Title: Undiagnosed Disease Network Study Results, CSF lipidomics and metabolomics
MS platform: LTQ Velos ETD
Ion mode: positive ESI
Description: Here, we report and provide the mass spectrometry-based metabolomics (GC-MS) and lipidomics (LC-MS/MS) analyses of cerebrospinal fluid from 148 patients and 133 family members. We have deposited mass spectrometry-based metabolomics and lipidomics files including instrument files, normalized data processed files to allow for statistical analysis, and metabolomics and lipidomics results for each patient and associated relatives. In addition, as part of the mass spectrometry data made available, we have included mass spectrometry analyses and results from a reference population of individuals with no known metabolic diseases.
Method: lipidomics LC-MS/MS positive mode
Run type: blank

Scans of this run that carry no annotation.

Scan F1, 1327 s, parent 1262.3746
<peaks>
295.017[6]
374.882[3]
565.021[5]
743.944[5]
911.304[22]
967.273[12]
1027.021[3]
1039.984[9]
1041.196[12]
1086.017[7]
1100.811[18]
1151.323[5]
1174.413[13]
1175.039[100]
1217.955[3]
1227.028[4]
1245.914[3]
</peaks>

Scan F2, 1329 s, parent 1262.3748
<peaks>
610.278[3]
878.111[14]
892.333[4]
1038.239[21]
1040.060[6]
1085.930[6]
1103.833[8]
1119.065[8]
1174.080[100]
1177.519[6]
1226.778[4]
</peaks>

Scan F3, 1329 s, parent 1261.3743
<peaks>
337.146[6]
741.290[9]
743.119[8]
815.006[5]
951.150[5]
1099.205[11]
1173.175[100]
1201.584[3]
1243.438[24]
</peaks>

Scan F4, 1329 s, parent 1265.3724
<peaks>
376.270[13]
747.264[6]
893.249[24]
912.291[6]
913.292[8]
953.003[8]
1028.786[5]
1043.563[14]
1101.182[22]
1153.990[22]
1175.136[12]
1175.990[21]
1177.207[38]
1180.246[8]
1249.182[100]
</peaks>

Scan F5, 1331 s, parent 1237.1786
<peaks>
1027.067[4]
1100.191[4]
1101.188[18]
1114.111[5]
1115.224[20]
1129.203[3]
1130.211[13]
1131.155[54]
1189.083[100]
1203.058[42]
1204.652[10]
1205.314[16]
1219.995[7]
1221.117[49]
1222.033[4]
</peaks>

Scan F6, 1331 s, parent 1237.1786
<peaks>
1026.060[3]
1099.134[4]
1100.009[22]
1113.089[3]
1114.111[27]
1128.891[7]
1130.080[55]
1187.999[100]
1201.161[5]
1202.151[37]
1204.015[24]
1219.413[15]
1220.109[41]
</peaks>

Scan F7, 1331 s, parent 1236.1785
<peaks>
1025.072[6]
1099.131[27]
1113.045[26]
1128.428[9]
1129.160[63]
1186.506[14]
1187.133[100]
1201.064[52]
1202.429[4]
1203.142[23]
1218.531[17]
1219.205[51]
1220.203[3]
</peaks>

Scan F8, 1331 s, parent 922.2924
<peaks>
147.066[5]
149.045[13]
221.084[3]
223.065[12]
225.044[11]
267.000[20]
281.052[32]
285.011[36]
299.062[20]
341.019[47]
355.071[100]
359.030[31]
371.102[5]
415.036[4]
429.091[9]
</peaks>

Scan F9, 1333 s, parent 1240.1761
<peaks>
1102.115[6]
1103.046[19]
1116.195[5]
1117.126[15]
1130.339[3]
1131.206[7]
1132.222[11]
1133.133[55]
1191.002[100]
1205.079[38]
1207.029[27]
1221.916[9]
1223.097[69]
1224.213[5]
</peaks>

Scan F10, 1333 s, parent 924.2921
<peaks>
149.045[21]
223.065[21]
266.999[28]
281.052[43]
282.050[13]
283.048[17]
285.010[46]
286.010[14]
287.007[15]
299.063[25]
341.018[54]
342.020[26]
343.018[29]
355.070[100]
356.072[57]
357.069[50]
359.030[36]
361.028[13]
</peaks>

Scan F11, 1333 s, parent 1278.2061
<peaks>
449.131[27]
744.945[28]
939.864[47]
942.868[12]
952.961[33]
1026.812[10]
1100.234[24]
1102.140[29]
1116.123[20]
1150.382[8]
1171.241[17]
1188.073[11]
1189.122[17]
1190.239[100]
1215.580[48]
1220.144[16]
1242.366[26]
1269.541[11]
</peaks>

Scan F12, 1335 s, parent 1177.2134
<peaks>
952.986[4]
966.059[3]
967.169[8]
1040.997[25]
1055.240[20]
1070.538[5]
1071.280[5]
1128.951[100]
1129.564[5]
1145.072[30]
1161.161[43]
</peaks>

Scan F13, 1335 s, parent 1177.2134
<peaks>
952.040[3]
965.040[5]
966.154[5]
1039.108[10]
1040.116[29]
1054.060[24]
1069.967[12]
1128.054[100]
1142.178[7]
1144.139[46]
1159.936[61]
1160.815[5]
</peaks>

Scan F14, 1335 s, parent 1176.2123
<peaks>
965.106[9]
1039.037[36]
1053.125[16]
1069.082[10]
1127.034[100]
1141.128[6]
1143.102[34]
1157.920[8]
1159.103[58]
</peaks>

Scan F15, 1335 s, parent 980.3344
<peaks>
95.073[4]
114.978[4]
149.045[21]
221.085[17]
223.064[12]
225.044[15]
267.000[19]
273.961[4]
281.052[37]
285.011[31]
299.062[25]
341.019[50]
355.071[100]
359.030[37]
400.993[5]
429.089[10]
687.198[4]
780.325[4]
</peaks>

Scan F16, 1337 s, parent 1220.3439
<peaks>
355.282[18]
356.145[12]
371.048[9]
429.227[22]
430.111[24]
445.148[7]
503.105[26]
504.079[15]
725.207[4]
818.211[5]
874.421[6]
1134.067[5]
1140.273[5]
1167.802[7]
1170.202[13]
1185.703[100]
1186.502[76]
1195.884[5]
</peaks>

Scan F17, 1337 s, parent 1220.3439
<peaks>
281.024[8]
325.047[9]
341.050[16]
355.052[44]
371.170[17]
429.112[54]
445.149[20]
503.106[30]
947.292[10]
994.711[7]
1054.970[8]
1114.962[8]
1116.115[8]
1131.863[12]
1169.562[8]
1183.629[26]
1184.543[37]
1185.231[100]
</peaks>

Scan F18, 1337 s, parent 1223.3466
<peaks>
327.072[9]
342.155[9]
342.958[9]
355.089[10]
356.078[17]
429.031[31]
430.174[13]
431.086[18]
446.217[8]
447.257[10]
504.177[12]
817.389[14]
1162.786[12]
1187.593[100]
1188.309[98]
1191.232[8]
1204.903[11]
1207.180[8]
</peaks>

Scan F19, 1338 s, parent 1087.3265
<peaks>
267.016[16]
341.927[11]
342.957[11]
356.094[22]
357.165[17]
359.865[20]
431.100[34]
447.108[13]
503.200[14]
505.329[16]
578.040[10]
794.040[11]
817.297[14]
980.519[13]
1021.340[10]
1038.584[45]
1039.319[100]
1056.269[18]
</peaks>

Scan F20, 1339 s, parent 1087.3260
<peaks>
270.074[12]
281.024[10]
342.048[34]
356.077[12]
429.006[17]
430.114[20]
503.166[34]
504.166[39]
576.781[13]
578.098[10]
593.274[17]
829.862[13]
965.978[17]
983.226[25]
1037.160[16]
1038.254[100]
1052.516[21]
1070.970[16]
</peaks>

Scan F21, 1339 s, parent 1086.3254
<peaks>
281.104[19]
355.237[41]
429.199[18]
445.273[10]
503.028[23]
609.095[11]
818.149[16]
981.412[19]
982.368[10]
1020.869[13]
1021.494[11]
1033.613[9]
1036.201[24]
1037.332[100]
1043.019[9]
1051.408[16]
1070.165[39]
1073.443[27]
</peaks>

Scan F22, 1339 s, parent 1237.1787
<peaks>
1013.022[3]
1027.094[10]
1101.004[43]
1113.127[4]
1114.426[5]
1115.226[24]
1117.049[4]
1130.179[5]
1131.184[27]
1188.455[22]
1189.150[100]
1203.123[59]
1205.028[43]
1220.516[28]
1221.199[88]
</peaks>

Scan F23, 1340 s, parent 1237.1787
<peaks>
1026.020[8]
1099.319[10]
1100.141[33]
1114.149[21]
1115.924[4]
1130.221[20]
1187.430[17]
1188.085[85]
1188.997[3]
1201.962[50]
1203.301[6]
1204.206[26]
1219.957[100]
1221.002[7]
</peaks>

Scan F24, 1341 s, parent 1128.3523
<peaks>
281.125[4]
281.997[10]
535.114[7]
699.028[22]
801.265[9]
816.946[13]
952.349[7]
967.031[100]
1011.268[12]
1038.485[11]
1039.149[9]
1040.971[94]
1044.214[13]
1071.324[14]
1075.271[4]
1094.940[15]
1102.021[6]
1110.988[11]
</peaks>

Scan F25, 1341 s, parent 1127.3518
<peaks>
609.014[8]
622.966[9]
876.942[9]
891.273[12]
965.233[40]
1039.198[100]
1039.978[10]
1042.543[47]
1052.104[9]
1064.210[7]
1065.368[8]
1069.900[12]
1078.835[6]
1083.435[11]
1090.627[16]
1094.069[12]
1097.033[14]
1110.202[8]
</peaks>

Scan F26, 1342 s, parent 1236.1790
<peaks>
1011.054[4]
1025.149[7]
1099.128[41]
1113.134[41]
1115.230[4]
1129.186[16]
1187.109[100]
1201.107[55]
1202.493[13]
1203.257[44]
1218.549[30]
1219.222[96]
</peaks>

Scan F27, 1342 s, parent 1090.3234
<peaks>
357.284[6]
429.224[4]
503.119[6]
687.160[6]
800.858[4]
811.979[11]
846.819[5]
970.861[4]
1005.254[4]
1023.933[4]
1032.182[4]
1040.478[31]
1041.241[17]
1055.610[18]
1056.359[10]
1057.172[44]
1073.202[100]
1074.018[3]
</peaks>

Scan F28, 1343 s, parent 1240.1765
<peaks>
1029.034[4]
1101.986[8]
1103.103[32]
1116.589[13]
1117.207[22]
1119.121[3]
1133.111[9]
1190.155[12]
1191.135[100]
1203.831[6]
1205.038[44]
1206.460[15]
1207.129[75]
1221.713[4]
1222.488[19]
1223.128[82]
</peaks>

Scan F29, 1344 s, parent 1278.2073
<peaks>
369.364[34]
626.200[23]
899.968[25]
995.124[24]
1009.041[25]
1055.808[33]
1102.310[18]
1103.010[12]
1156.632[33]
1189.434[11]
1191.241[100]
1192.047[16]
1218.874[17]
1219.786[78]
1221.215[11]
1224.769[16]
1234.980[38]
1261.021[16]
</peaks>

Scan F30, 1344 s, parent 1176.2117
<peaks>
951.959[4]
966.133[5]
1039.275[4]
1040.086[22]
1053.303[4]
1054.031[12]
1070.164[4]
1089.045[3]
1127.571[13]
1128.199[52]
1142.047[100]
1142.946[5]
1144.187[30]
1159.517[13]
1160.259[48]
</peaks>

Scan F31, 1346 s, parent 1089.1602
<peaks>
1028.112[8]
1056.167[67]
1072.126[100]
1072.850[6]
</peaks>

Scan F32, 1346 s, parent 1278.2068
<peaks>
295.010[6]
693.482[4]
804.427[5]
845.211[4]
1027.124[6]
1102.367[6]
1115.497[5]
1117.111[4]
1189.595[6]
1190.244[45]
1193.464[8]
1202.236[4]
1217.675[7]
1244.086[7]
1259.804[5]
1271.976[6]
1275.952[4]
1278.198[100]
</peaks>

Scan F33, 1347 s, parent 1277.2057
<peaks>
966.037[10]
1025.202[9]
1073.067[10]
1100.974[32]
1115.224[20]
1160.855[15]
1173.076[24]
1187.208[10]
1189.051[100]
1190.042[15]
1192.469[13]
1198.969[10]
1203.898[13]
1217.342[15]
1218.933[13]
1233.797[10]
1259.388[21]
1259.998[21]
</peaks>

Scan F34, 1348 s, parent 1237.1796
<peaks>
1101.014[25]
1115.169[13]
1131.298[3]
1189.104[57]
1203.209[23]
1204.978[100]
1219.645[9]
1221.112[64]
</peaks>

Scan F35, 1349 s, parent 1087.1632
<peaks>
842.419[4]
866.069[3]
967.143[5]
1003.224[4]
1055.062[69]
1070.399[34]
1071.081[100]
1071.696[5]
</peaks>

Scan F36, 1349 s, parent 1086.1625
<peaks>
965.201[3]
998.118[5]
1053.193[66]
1067.828[10]
1068.608[20]
1069.213[100]
1069.848[4]
</peaks>

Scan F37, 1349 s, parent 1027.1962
<peaks>
147.066[25]
149.045[88]
221.085[53]
225.044[19]
239.096[16]
281.052[21]
400.986[20]
460.953[20]
534.972[22]
536.970[23]
594.939[20]
595.939[19]
596.937[35]
656.904[29]
728.926[26]
729.926[37]
730.923[100]
744.976[23]
</peaks>

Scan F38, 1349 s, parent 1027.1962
<peaks>
906.232[5]
907.095[13]
994.240[31]
995.138[100]
1010.187[10]
1011.166[22]
</peaks>

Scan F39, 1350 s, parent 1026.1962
<peaks>
147.066[19]
149.045[66]
221.085[49]
225.043[17]
239.096[13]
281.052[22]
299.063[12]
341.019[12]
400.985[26]
460.953[30]
475.005[11]
534.971[36]
594.939[48]
608.991[16]
654.905[31]
668.959[20]
728.925[100]
742.977[23]
</peaks>

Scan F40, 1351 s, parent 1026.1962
<peaks>
905.042[16]
992.426[16]
993.109[100]
1008.444[5]
1009.126[25]
</peaks>

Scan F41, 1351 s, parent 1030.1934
<peaks>
147.066[31]
149.045[100]
150.045[20]
221.085[60]
223.082[23]
225.044[22]
402.984[20]
462.950[26]
536.971[28]
596.939[32]
597.938[28]
598.931[24]
656.907[19]
658.904[18]
730.923[53]
731.923[64]
732.922[92]
746.977[20]
</peaks>

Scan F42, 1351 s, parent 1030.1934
<peaks>
908.091[5]
909.043[12]
995.469[5]
996.405[37]
997.133[100]
1012.220[13]
1013.119[27]
</peaks>

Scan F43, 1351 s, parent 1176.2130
<peaks>
951.083[6]
965.057[9]
1039.067[32]
1053.078[12]
1069.223[4]
1127.045[60]
1141.111[100]
1142.280[3]
1143.225[15]
1158.088[6]
1159.120[57]
</peaks>

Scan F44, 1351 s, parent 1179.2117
<peaks>
968.204[6]
1041.097[6]
1042.085[26]
1056.215[8]
1072.197[5]
1129.395[10]
1130.194[51]
1142.714[4]
1144.124[100]
1145.363[3]
1146.148[17]
1161.533[15]
1162.203[45]
1162.907[4]
</peaks>

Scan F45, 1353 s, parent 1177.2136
<peaks>
953.002[3]
966.945[4]
1040.013[6]
1041.060[31]
1054.519[7]
1055.185[8]
1071.253[6]
1128.445[10]
1129.076[54]
1142.353[16]
1143.137[100]
1144.277[4]
1145.075[19]
1160.068[6]
1161.097[60]
</peaks>

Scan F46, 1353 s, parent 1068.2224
<peaks>
674.150[26]
810.449[22]
824.959[42]
925.305[64]
968.263[60]
980.050[85]
1039.883[100]
1049.863[66]
1050.567[96]
</peaks>

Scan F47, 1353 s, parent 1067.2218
<peaks>
668.277[16]
739.367[26]
799.579[12]
831.417[32]
857.601[41]
935.045[19]
978.863[77]
982.612[61]
983.327[19]
1007.710[45]
1023.277[16]
1035.813[17]
1043.980[53]
1048.793[24]
1049.611[100]
</peaks>

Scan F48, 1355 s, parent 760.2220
<peaks>
147.066[26]
149.045[81]
221.085[59]
225.044[34]
281.052[100]
282.053[43]
283.049[40]
299.063[63]
300.063[29]
341.019[58]
342.020[38]
343.017[39]
355.071[36]
359.030[39]
361.027[27]
415.038[36]
416.039[29]
417.036[38]
</peaks>

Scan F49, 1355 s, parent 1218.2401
<peaks>
597.334[18]
658.382[22]
848.886[44]
852.790[22]
918.377[20]
967.791[26]
969.194[24]
991.373[37]
1023.531[30]
1027.218[43]
1107.047[36]
1131.035[100]
1134.413[29]
1145.485[39]
1158.063[31]
1159.119[36]
1182.729[20]
1201.559[66]
</peaks>

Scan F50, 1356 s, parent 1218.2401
<peaks>
700.362[12]
759.564[29]
771.524[37]
884.571[14]
928.626[61]
983.624[55]
1027.362[44]
1056.223[54]
1110.420[28]
1130.212[100]
1133.132[60]
1150.382[13]
1155.879[30]
1173.805[38]
1174.901[65]
1182.215[14]
1199.885[42]
1200.884[12]
</peaks>

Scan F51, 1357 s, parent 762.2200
<peaks>
147.066[32]
149.045[100]
151.042[34]
221.085[58]
225.044[32]
281.052[84]
282.053[63]
283.049[78]
299.063[52]
300.063[38]
301.060[53]
341.019[43]
342.019[39]
343.017[60]
344.017[31]
357.069[39]
361.027[45]
417.036[48]
</peaks>

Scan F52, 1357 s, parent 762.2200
<peaks>
281.102[70]
282.104[57]
283.089[83]
284.078[27]
285.040[17]
301.070[15]
343.026[13]
357.103[14]
429.178[17]
430.161[28]
431.134[60]
432.126[42]
433.108[27]
503.200[16]
504.162[44]
505.159[100]
506.141[94]
507.142[74]
</peaks>

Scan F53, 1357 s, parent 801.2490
<peaks>
329.728[36]
377.347[15]
467.228[32]
469.399[27]
475.045[26]
571.414[19]
592.292[21]
627.172[38]
631.154[100]
671.587[72]
691.446[57]
704.120[76]
728.950[49]
738.620[35]
739.737[20]
742.106[77]
773.377[57]
783.685[47]
</peaks>

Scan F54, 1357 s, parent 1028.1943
<peaks>
147.066[24]
149.045[83]
221.085[47]
225.043[21]
400.985[20]
402.981[14]
460.953[19]
534.970[15]
536.970[23]
594.938[23]
595.942[15]
596.937[35]
656.905[29]
670.956[22]
728.928[26]
729.926[26]
730.923[100]
744.975[21]
</peaks>

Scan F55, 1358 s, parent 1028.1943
<peaks>
906.294[4]
907.079[13]
994.209[15]
995.107[100]
1010.243[6]
1011.115[29]
</peaks>

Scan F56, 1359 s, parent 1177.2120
<peaks>
952.155[4]
966.173[6]
1039.215[11]
1040.261[42]
1053.281[5]
1054.238[6]
1056.199[4]
1070.108[11]
1128.081[58]
1141.609[19]
1142.277[100]
1144.249[10]
1160.226[19]
</peaks>

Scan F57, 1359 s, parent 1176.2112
<peaks>
951.021[6]
965.019[11]
1039.161[41]
1053.212[11]
1069.237[11]
1127.081[59]
1141.098[100]
1143.305[8]
1159.065[20]
</peaks>

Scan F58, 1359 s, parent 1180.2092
<peaks>
968.122[5]
1042.075[19]
1043.085[31]
1057.069[13]
1073.118[15]
1131.091[50]
1145.124[100]
1145.899[5]
1147.123[15]
1162.649[6]
1163.319[11]
</peaks>

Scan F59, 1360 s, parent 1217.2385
<peaks>
885.703[22]
956.700[37]
962.125[25]
1024.972[28]
1039.062[36]
1041.208[13]
1054.303[41]
1085.636[15]
1096.557[18]
1113.299[15]
1128.097[19]
1129.259[100]
1132.028[88]
1135.548[30]
1162.299[22]
1182.278[13]
1198.317[20]
1200.138[49]
</peaks>

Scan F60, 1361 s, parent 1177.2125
<peaks>
967.183[3]
968.025[10]
1040.722[7]
1042.048[41]
1056.127[11]
1071.554[5]
1072.220[9]
1129.150[7]
1130.154[49]
1144.031[100]
1146.006[15]
1161.449[6]
1162.149[13]
</peaks>

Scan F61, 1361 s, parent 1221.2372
<peaks>
594.302[37]
702.274[100]
812.613[21]
815.660[41]
877.432[43]
919.663[58]
987.741[67]
999.048[74]
1033.070[20]
1109.258[98]
1120.388[34]
1125.533[54]
1133.063[66]
1163.446[78]
1167.996[21]
1175.147[26]
1177.979[48]
1186.387[33]
</peaks>

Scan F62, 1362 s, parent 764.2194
<peaks>
147.066[34]
149.045[88]
151.042[67]
221.085[37]
223.082[46]
281.052[46]
282.052[44]
283.049[100]
284.050[41]
285.045[40]
301.060[56]
343.016[78]
344.016[44]
345.015[52]
361.027[41]
362.028[34]
363.026[35]
419.034[46]
</peaks>

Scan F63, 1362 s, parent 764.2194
<peaks>
281.090[22]
282.083[26]
283.015[63]
284.033[37]
285.025[30]
301.038[16]
357.111[9]
431.059[29]
432.121[29]
433.072[43]
434.070[13]
435.148[12]
505.087[21]
506.175[38]
507.125[100]
508.144[53]
509.143[46]
747.355[10]
</peaks>

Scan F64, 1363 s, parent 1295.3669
<peaks>
281.139[14]
325.086[8]
341.117[15]
355.123[42]
356.150[11]
357.179[16]
371.176[7]
429.097[44]
430.194[16]
431.134[14]
445.274[9]
503.284[29]
504.164[13]
505.229[23]
1244.566[6]
1259.598[34]
1260.687[69]
1261.387[100]
</peaks>

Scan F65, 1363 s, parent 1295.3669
<peaks>
281.069[9]
340.965[7]
342.065[5]
355.015[26]
356.090[14]
371.095[6]
372.188[5]
429.089[29]
430.144[14]
445.047[5]
446.203[5]
503.073[11]
504.131[10]
578.058[5]
1244.395[7]
1257.862[6]
1259.186[21]
1260.225[100]
</peaks>

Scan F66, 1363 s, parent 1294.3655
<peaks>
281.044[15]
325.041[4]
341.040[13]
355.026[38]
371.016[8]
429.057[43]
445.152[9]
503.094[27]
577.101[8]
651.172[3]
725.151[3]
1243.145[5]
1257.783[18]
1259.134[100]
</peaks>

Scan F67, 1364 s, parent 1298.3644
<peaks>
283.078[5]
355.083[21]
356.081[14]
357.052[10]
358.100[6]
429.138[19]
430.167[11]
431.017[15]
432.204[7]
445.185[5]
503.159[7]
504.079[10]
505.165[16]
1246.773[5]
1261.246[5]
1261.889[14]
1262.529[44]
1263.302[100]
</peaks>

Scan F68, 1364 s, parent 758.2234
<peaks>
147.066[18]
149.045[57]
207.033[9]
221.085[49]
225.043[26]
239.096[12]
266.999[6]
281.052[100]
285.010[11]
299.062[64]
326.967[12]
341.019[70]
344.978[12]
355.071[49]
359.030[48]
415.038[53]
429.090[18]
475.005[7]
</peaks>

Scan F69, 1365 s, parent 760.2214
<peaks>
147.066[33]
149.045[83]
221.085[61]
225.043[36]
281.052[100]
282.052[44]
283.049[51]
299.062[63]
301.059[25]
341.019[55]
342.019[28]
343.017[50]
355.071[40]
357.068[27]
359.029[38]
361.026[27]
415.037[29]
417.036[48]
</peaks>

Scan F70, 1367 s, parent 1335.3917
<peaks>
891.315[40]
1024.781[15]
1085.485[20]
1095.387[27]
1159.287[100]
1172.920[38]
1242.222[16]
1247.232[65]
1275.034[59]
1277.312[54]
1283.715[25]
1317.693[51]
</peaks>

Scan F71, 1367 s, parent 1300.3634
<peaks>
432.094[29]
1265.251[100]
</peaks>

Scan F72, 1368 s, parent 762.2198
<peaks>
281.064[73]
282.076[49]
283.031[79]
284.078[24]
284.997[16]
300.100[12]
357.122[14]
429.049[16]
430.111[18]
431.071[79]
432.115[40]
433.161[31]
503.111[25]
504.143[39]
505.106[94]
506.118[66]
507.170[100]
745.351[15]
</peaks>

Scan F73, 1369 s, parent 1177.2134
<peaks>
967.094[4]
1041.095[15]
1055.154[13]
1071.303[17]
1129.293[29]
1142.276[7]
1143.399[33]
1144.931[23]
1145.602[5]
1160.431[14]
1161.296[100]
1162.437[5]
</peaks>

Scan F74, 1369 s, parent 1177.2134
<peaks>
952.072[4]
966.153[3]
1039.170[3]
1040.221[13]
1054.138[7]
1070.238[17]
1127.535[9]
1128.181[36]
1142.200[30]
1144.036[13]
1160.047[100]
1160.729[4]
</peaks>
